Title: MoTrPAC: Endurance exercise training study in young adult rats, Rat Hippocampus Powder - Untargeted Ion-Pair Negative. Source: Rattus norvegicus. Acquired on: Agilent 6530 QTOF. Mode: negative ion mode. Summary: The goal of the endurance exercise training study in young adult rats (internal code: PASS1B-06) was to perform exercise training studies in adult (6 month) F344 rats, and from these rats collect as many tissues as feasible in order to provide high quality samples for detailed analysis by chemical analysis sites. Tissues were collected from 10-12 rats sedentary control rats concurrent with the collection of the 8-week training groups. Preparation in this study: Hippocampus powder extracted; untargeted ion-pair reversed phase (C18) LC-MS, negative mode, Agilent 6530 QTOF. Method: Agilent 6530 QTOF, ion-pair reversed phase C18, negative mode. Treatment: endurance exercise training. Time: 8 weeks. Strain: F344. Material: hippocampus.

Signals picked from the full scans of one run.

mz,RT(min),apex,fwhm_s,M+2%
911.218,1.45,9.6e2,4,-
591.071,1.45,9.2e2,5,-
1072.303,1.45,9.1e2,4,-
933.123,1.45,8.8e2,7,-
78.960,1.46,4.1e3,18,-
919.251,1.46,3.5e3,5,-
899.187,1.46,3.4e3,6,-
1018.222,1.46,2.8e3,8,-
1060.270,1.46,2.6e3,6,-
1040.203,1.46,2.4e3,5,-
1082.252,1.46,2.3e3,5,-
1181.222,1.46,2.3e3,5,-
915.155,1.46,2.2e3,6,-
857.138,1.46,2.1e3,6,-
941.233,1.46,1.8e3,6,-
976.175,1.46,1.8e3,5,-
1197.192,1.46,1.6e3,5,-
1056.174,1.46,1.6e3,6,-
1155.146,1.46,1.4e3,6,-
873.109,1.46,1.3e3,5,-
1102.314,1.46,1.3e3,4,-
1129.227,1.46,1.2e3,4,-
611.145,1.46,1.2e3,11,-
1098.223,1.46,1.2e3,6,-
1020.139,1.46,1.1e3,5,-
937.136,1.46,1.1e3,6,-
1084.169,1.46,1.1e3,4,-
1161.164,1.46,1.1e3,4,-
957.205,1.46,1.1e3,5,-
1177.132,1.46,9.6e2,4,-
466.100,1.46,9.4e2,7,-
800.214,1.46,9.2e2,7,-
998.157,1.48,1.8e3,6,-
506.144,1.48,1.7e3,12,-
732.094,1.48,1.4e3,4,-
1139.179,1.48,1.3e3,6,-
921.171,1.48,1.2e3,4,-
562.070,1.48,1.1e3,9,-
502.052,1.48,1.0e3,11,-
1078.153,1.50,1.6e3,6,-
910.138,1.50,1.5e3,12,-
669.145,1.50,1.3e3,9,-
1062.185,1.50,1.1e3,8,-
689.209,1.50,1.1e3,11,-
1150.207,1.50,1.0e3,10,-
116.072,1.50,1.0e3,8,-
1122.043,1.50,9.4e2,13,-
237.989,1.50,9.3e2,8,-
647.163,1.51,3.8e3,12,-
951.182,1.51,2.8e3,10,-
1112.268,1.51,1.7e3,9,-
174.041,1.51,1.6e3,11,-
826.134,1.51,1.6e3,11,-
314.030,1.51,1.5e3,6,-
830.228,1.51,1.5e3,8,-
802.059,1.51,1.4e3,11,-
953.102,1.51,9.5e2,16,-
303.013,1.53,4.0e3,17,-
925.106,1.53,3.3e3,15,21
931.118,1.53,2.6e3,14,-
242.080,1.53,2.4e3,4,-
643.070,1.53,2.3e3,14,-
1108.169,1.53,2.3e3,10,-
790.099,1.53,2.2e3,8,-
1130.153,1.53,1.9e3,11,-
971.246,1.53,1.9e3,8,-
810.164,1.53,1.9e3,11,-
486.080,1.53,1.5e3,15,-
1084.090,1.53,1.5e3,13,-
1126.141,1.53,1.3e3,8,-
1134.247,1.53,1.1e3,6,-
1148.126,1.53,9.9e2,13,-
985.121,1.53,9.9e2,7,-
1152.131,1.53,9.9e2,13,-
649.080,1.53,9.7e2,17,-
1186.073,1.53,8.8e2,11,-
627.098,1.55,3.9e3,14,-
986.126,1.55,3.8e3,12,-
460.005,1.55,3.0e3,16,-
1092.201,1.55,2.9e3,10,-
1072.136,1.55,2.5e3,11,24
465.101,1.55,1.8e3,14,-
1042.044,1.55,1.2e3,12,-
1009.108,1.55,1.1e3,12,-
618.990,1.55,1.0e3,17,-
1066.125,1.56,3.4e3,12,-
742.040,1.56,3.2e3,14,-
746.135,1.56,3.1e3,13,-
1088.107,1.56,2.7e3,13,33
1114.180,1.56,1.6e3,16,-
967.153,1.56,1.6e3,13,-
989.136,1.56,1.3e3,8,-
665.053,1.56,1.1e3,15,-
726.070,1.58,3.6e3,13,-
947.089,1.58,3.2e3,14,-
784.088,1.58,3.2e3,13,-
601.022,1.58,3.1e3,14,-
1171.110,1.58,2.2e3,12,-
466.013,1.58,1.9e3,13,-
318.987,1.58,1.6e3,17,-
1110.090,1.58,1.5e3,14,-
1025.074,1.58,1.1e3,12,-
963.060,1.58,9.6e2,11,-
867.088,1.60,3.9e3,13,-
1149.126,1.60,3.3e3,11,17
883.060,1.60,3.0e3,11,-
1127.143,1.60,2.7e3,9,-
1165.096,1.60,2.3e3,11,-
563.069,1.60,1.8e3,14,-
481.987,1.60,1.6e3,20,-
969.070,1.60,1.6e3,16,-
965.056,1.60,1.5e3,13,-
901.029,1.60,1.2e3,12,-
1064.030,1.60,1.2e3,14,-
824.036,1.60,1.1e3,14,-
769.119,1.60,1.1e3,12,-
1003.008,1.60,9.7e2,17,-
1008.107,1.61,3.5e3,12,-
1046.059,1.61,2.8e3,13,-
889.072,1.61,2.3e3,13,-
1030.090,1.61,2.2e3,12,-
1106.075,1.61,2.0e3,13,-
943.072,1.61,1.4e3,12,-
1094.120,1.61,1.3e3,16,-
923.009,1.61,1.3e3,9,-
921.012,1.61,1.2e3,11,-
1061.023,1.61,1.1e3,16,-
944.994,1.61,9.7e2,15,-
1187.079,1.63,2.8e3,12,-
764.023,1.63,2.7e3,14,-
905.042,1.63,2.7e3,13,-
1024.078,1.63,2.5e3,13,-
806.069,1.63,1.9e3,13,-
1193.090,1.63,1.4e3,13,-
1126.058,1.63,1.3e3,13,-
1084.011,1.63,1.2e3,13,81
942.992,1.63,1.2e3,18,-
640.971,1.63,1.1e3,12,-
226.039,1.63,1.1e3,26,-
178.885,1.63,1.0e3,8,-
461.008,1.63,9.2e2,7,-
239.937,1.65,2.9e3,17,-
607.033,1.65,2.4e3,13,-
748.052,1.65,2.1e3,14,-
911.052,1.65,1.6e3,7,-
770.034,1.65,1.2e3,9,-
1062.027,1.65,1.1e3,21,-
1052.074,1.65,1.1e3,17,-
964.977,1.65,9.4e2,19,-
383.098,1.66,2.9e3,9,-
927.023,1.66,1.9e3,16,-
1068.042,1.66,1.5e3,15,-
982.992,1.66,1.3e3,23,-
1090.025,1.66,1.3e3,12,-
629.016,1.66,1.3e3,12,-
644.987,1.66,1.2e3,19,-
1104.074,1.66,1.1e3,16,-
985.038,1.66,1.1e3,11,-
991.049,1.66,9.9e2,11,-
779.995,1.66,9.4e2,14,-
1144.025,1.66,9.0e2,15,-
477.970,1.66,8.8e2,23,-
623.004,1.68,2.8e3,17,-
1112.009,1.68,1.1e3,4,-
1105.994,1.68,1.0e3,10,-
949.007,1.68,9.8e2,13,-
807.987,1.68,9.1e2,13,-
243.063,1.70,2.5e3,12,-
786.006,1.70,1.4e3,16,-
801.977,1.70,1.2e3,7,-
542.001,1.70,9.5e2,9,-
1127.973,1.71,8.9e2,9,-
194.906,1.76,1.6e3,10,-
391.132,1.76,1.1e3,4,-
114.934,1.76,1.1e3,12,-
117.929,1.78,2.0e3,10,-
319.078,1.78,1.4e3,5,-
491.016,1.78,1.2e3,8,-
705.151,1.78,1.1e3,16,-
490.011,1.78,1.0e3,12,-
148.044,1.80,2.1e3,9,-
573.023,1.80,1.3e3,6,-
375.134,1.80,1.3e3,8,-
111.021,1.81,2.2e3,10,-
570.016,1.81,1.2e3,12,-
481.994,1.81,1.1e3,10,-
581.968,1.81,1.0e3,14,-
388.036,1.83,1.9e3,4,-
230.046,1.83,1.9e3,9,-
474.968,1.85,1.5e3,30,-
539.001,1.85,1.2e3,6,-
483.989,1.85,1.1e3,16,-
552.040,1.85,1.1e3,14,-
606.980,1.85,9.7e2,9,-
663.982,1.85,9.4e2,5,-
661.971,1.85,9.0e2,9,-
563.995,1.86,9.7e2,15,-
143.992,1.88,1.5e3,8,-
728.001,1.88,9.7e2,12,-
645.999,1.88,9.5e2,14,-
1062.021,1.90,4.2e3,3,-
1079.939,1.90,3.6e3,6,-
957.971,1.90,3.4e3,3,-
141.017,1.90,3.1e3,11,-
805.991,1.90,1.8e3,8,-
470.038,1.90,1.6e3,11,-
739.952,1.90,1.4e3,4,-
572.015,1.90,9.7e2,9,-
632.957,1.90,9.0e2,8,-
556.971,1.91,2.4e3,9,-
736.945,1.93,1.1e3,7,-
720.974,1.93,1.1e3,17,-
299.007,1.93,1.0e3,17,-
132.924,1.93,8.9e2,7,-
217.004,1.95,2.6e3,14,-
480.986,1.95,1.6e3,23,-
674.945,1.95,9.2e2,10,-
654.959,1.96,1.6e3,14,-
490.963,1.96,1.5e3,10,-
574.958,1.96,1.4e3,17,-
621.000,1.96,1.4e3,14,-
558.969,1.96,1.2e3,20,-
640.970,1.96,8.9e2,18,-
463.013,1.98,2.0e3,16,-
293.051,1.98,1.9e3,6,-
220.009,1.98,1.3e3,10,-
414.975,1.98,1.2e3,9,-
580.979,1.98,9.2e2,16,-
646.985,1.98,9.0e2,15,-
375.018,1.98,9.0e2,10,-
672.959,1.98,8.9e2,7,-
545.014,2.00,1.5e3,18,-
451.042,2.00,1.4e3,6,-
250.973,2.00,1.3e3,8,-
538.997,2.00,1.2e3,13,-
374.992,2.00,1.1e3,23,-
818.949,2.00,1.1e3,5,-
414.980,2.00,9.5e2,11,-
234.957,2.01,2.5e3,10,-
638.973,2.01,1.6e3,18,-
533.047,2.01,1.2e3,5,-
566.989,2.01,1.2e3,8,-
315.002,2.01,1.1e3,9,-
596.958,2.01,1.0e3,13,-
736.957,2.01,1.0e3,6,-
430.973,2.01,9.4e2,8,-
756.953,2.01,9.3e2,8,-
321.019,2.01,9.3e2,12,-
397.007,2.03,2.7e3,10,-
510.974,2.03,1.0e3,7,-
608.931,2.03,1.0e3,9,-
408.990,2.03,9.8e2,4,-
836.945,2.03,9.7e2,8,-
476.965,2.03,9.1e2,19,-
615.047,2.03,8.9e2,6,-
496.979,2.05,1.7e3,9,-
562.987,2.05,1.3e3,17,-
636.990,2.05,1.2e3,4,-
408.961,2.05,1.2e3,9,-
492.956,2.05,9.6e2,10,-
456.996,2.08,1.2e3,25,-
554.987,2.08,9.5e2,4,-
381.010,2.10,1.1e3,17,-
250.970,2.11,9.2e2,10,-
1051.952,2.13,1.5e3,8,-
250.952,2.16,1.9e3,11,-
150.019,2.16,9.0e2,6,-
333.143,2.18,1.6e3,9,-
562.207,2.18,1.5e3,6,-
480.202,2.18,1.4e3,6,-
611.176,2.18,8.9e2,6,-
491.135,2.20,1.4e3,7,-
486.222,2.20,1.2e3,7,-
530.186,2.20,1.1e3,7,-
459.124,2.20,1.1e3,5,-
568.224,2.20,1.0e3,5,-
132.924,2.20,9.8e2,8,-
616.094,2.20,8.9e2,12,-
325.042,2.21,1.9e3,10,-
180.066,2.21,1.8e3,11,-
541.133,2.21,1.4e3,7,-
212.091,2.21,1.2e3,9,-
470.057,2.21,1.2e3,26,-
376.098,2.23,9.9e2,10,-
236.004,2.23,8.9e2,9,-
108.021,2.25,9.1e2,12,-
99.926,2.28,1.7e3,40,-
538.997,2.28,8.9e2,5,-
130.945,2.30,2.8e3,34,-
424.137,2.30,2.0e3,9,-
534.086,2.30,1.9e3,7,-
552.057,2.30,1.5e3,29,-
370.080,2.30,1.5e3,25,-
620.124,2.30,1.1e3,11,-
646.025,2.30,9.2e2,7,-
605.156,2.33,1.8e3,13,-
541.129,2.33,1.7e3,14,-
591.072,2.33,1.1e3,9,-
687.156,2.33,1.0e3,12,-
430.223,2.35,3.6e3,7,-
441.153,2.35,3.1e3,10,-
567.191,2.35,3.0e3,7,-
365.169,2.35,2.6e3,8,-
523.157,2.35,2.5e3,13,-
130.088,2.35,2.2e3,9,-
607.292,2.35,1.6e3,6,-
600.250,2.35,1.6e3,10,-
656.176,2.35,1.5e3,8,-
725.177,2.35,1.3e3,11,-
694.208,2.35,1.3e3,16,-
574.095,2.35,1.2e3,12,-
599.143,2.35,1.2e3,12,-
707.116,2.35,1.1e3,6,-
781.116,2.35,1.1e3,24,-
614.196,2.35,1.1e3,6,-
428.074,2.35,9.7e2,13,-
436.242,2.36,3.9e3,7,-
430.077,2.36,3.0e3,11,-
702.294,2.36,3.0e3,7,-
512.226,2.36,2.8e3,7,-
289.184,2.36,2.6e3,8,-
442.262,2.36,2.6e3,5,-
594.230,2.36,2.1e3,11,-
447.173,2.36,2.0e3,14,-
720.267,2.36,2.0e3,6,-
665.305,2.36,1.8e3,6,-
583.301,2.36,1.6e3,6,-
601.269,2.36,1.5e3,5,-
718.258,2.36,1.4e3,7,-
543.126,2.36,1.4e3,13,-
671.321,2.36,1.3e3,9,-
524.265,2.36,1.3e3,7,-
815.262,2.36,1.2e3,9,-
595.340,2.36,1.2e3,5,-
569.189,2.36,1.2e3,5,-
705.133,2.36,1.1e3,13,-
528.069,2.36,1.0e3,23,-
288.077,2.36,1.0e3,12,-
849.350,2.36,9.5e2,5,-
590.064,2.36,8.9e2,12,-
558.164,2.38,4.0e3,7,-
589.318,2.38,2.8e3,7,-
696.274,2.38,2.6e3,7,-
359.150,2.38,2.6e3,9,-
564.182,2.38,2.4e3,6,-
555.236,2.38,2.3e3,8,-
714.246,2.38,2.2e3,8,53
662.188,2.38,2.1e3,12,-
649.192,2.38,2.0e3,6,-
523.055,2.38,1.8e3,11,-
432.073,2.38,1.7e3,12,-
646.180,2.38,1.5e3,7,-
778.275,2.38,1.5e3,8,-
530.199,2.38,1.5e3,8,-
448.195,2.38,1.4e3,6,-
796.249,2.38,1.4e3,5,-
459.125,2.38,1.4e3,6,-
493.109,2.38,1.3e3,5,-
412.111,2.38,1.3e3,11,-
784.295,2.38,1.2e3,8,-
708.311,2.38,1.1e3,8,-
641.088,2.38,1.1e3,9,-
681.129,2.38,1.1e3,11,-
867.322,2.38,1.1e3,5,-
1040.037,2.38,1.1e3,8,-
659.141,2.38,1.1e3,8,-
688.185,2.38,1.1e3,8,-
653.200,2.38,1.0e3,9,-
517.140,2.38,1.0e3,11,-
693.117,2.38,1.0e3,8,-
583.154,2.38,9.8e2,6,-
570.139,2.38,9.4e2,6,-
651.190,2.38,9.3e2,9,-
617.114,2.38,9.3e2,10,-
770.188,2.38,9.1e2,14,-
518.247,2.39,3.0e3,8,-
643.174,2.39,2.9e3,11,44
487.090,2.39,2.9e3,11,-
565.184,2.39,2.3e3,7,-
360.999,2.39,2.2e3,13,-
543.199,2.39,2.2e3,7,-
572.102,2.39,2.1e3,11,-
490.097,2.39,1.8e3,12,-
110.025,2.39,1.5e3,11,-
529.175,2.39,1.5e3,13,-
612.201,2.39,1.5e3,10,-
514.075,2.39,1.4e3,10,-
640.167,2.39,1.3e3,9,-
689.135,2.39,1.2e3,5,-
576.157,2.39,1.2e3,8,-
663.157,2.39,1.1e3,8,-
831.230,2.39,1.1e3,7,-
648.181,2.39,9.6e2,9,-
478.142,2.41,3.9e3,11,-
625.201,2.41,3.3e3,11,-
576.109,2.41,2.8e3,9,-
402.159,2.41,2.5e3,11,-
631.220,2.41,2.5e3,10,-
512.080,2.41,2.2e3,13,-
416.017,2.41,2.0e3,8,-
